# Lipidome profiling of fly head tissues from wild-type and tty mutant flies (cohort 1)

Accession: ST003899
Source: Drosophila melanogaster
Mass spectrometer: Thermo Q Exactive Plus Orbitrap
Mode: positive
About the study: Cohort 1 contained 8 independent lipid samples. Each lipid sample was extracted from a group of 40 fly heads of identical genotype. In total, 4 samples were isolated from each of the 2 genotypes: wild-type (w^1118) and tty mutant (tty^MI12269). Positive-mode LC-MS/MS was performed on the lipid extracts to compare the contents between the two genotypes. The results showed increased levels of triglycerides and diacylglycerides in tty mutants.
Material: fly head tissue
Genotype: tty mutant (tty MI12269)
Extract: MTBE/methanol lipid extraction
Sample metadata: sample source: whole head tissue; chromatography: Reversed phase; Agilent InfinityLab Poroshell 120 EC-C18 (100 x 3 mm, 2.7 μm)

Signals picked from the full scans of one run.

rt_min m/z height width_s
11.35 885.368 6.5e6 13
11.35 907.350 2.5e6 12
11.35 334.310 1.0e6 17
11.35 406.345 8.8e5 11
11.36 389.318 1.0e6 12
11.41 332.292 1.6e6 9
11.42 310.310 7.0e6 11
11.43 703.450 1.4e6 12
11.43 803.503 9.9e5 11
11.46 381.297 1.0e6 13
11.46 411.326 9.3e5 15
11.46 359.316 2.0e6 12
11.46 989.660 1.9e6 11
11.46 603.398 1.4e6 12
11.46 703.952 1.1e6 12
11.46 446.363 9.9e5 11
11.46 1188.762 9.5e5 11
11.46 341.305 7.3e5 13
11.49 988.657 3.3e6 11
11.49 376.342 1.1e6 12
11.50 788.552 6.7e6 11
11.50 432.332 1.5e6 12
11.50 793.507 8.6e5 11
11.54 484.436 3.6e6 12
11.54 395.331 2.0e6 14
11.54 377.320 9.5e5 11
11.59 593.402 1.7e6 10
11.59 872.528 1.0e6 12
11.59 590.453 8.2e5 11
11.62 588.447 1.1e7 12
11.62 658.525 1.9e6 12
11.62 311.294 1.5e6 12
11.62 672.541 1.3e6 12
11.62 616.478 8.7e5 12
11.65 315.229 8.1e5 9
11.67 780.481 1.6e7 13
11.67 336.326 7.6e6 11
11.67 310.274 6.2e6 10
11.67 802.463 2.9e6 13
11.67 358.308 9.1e5 10
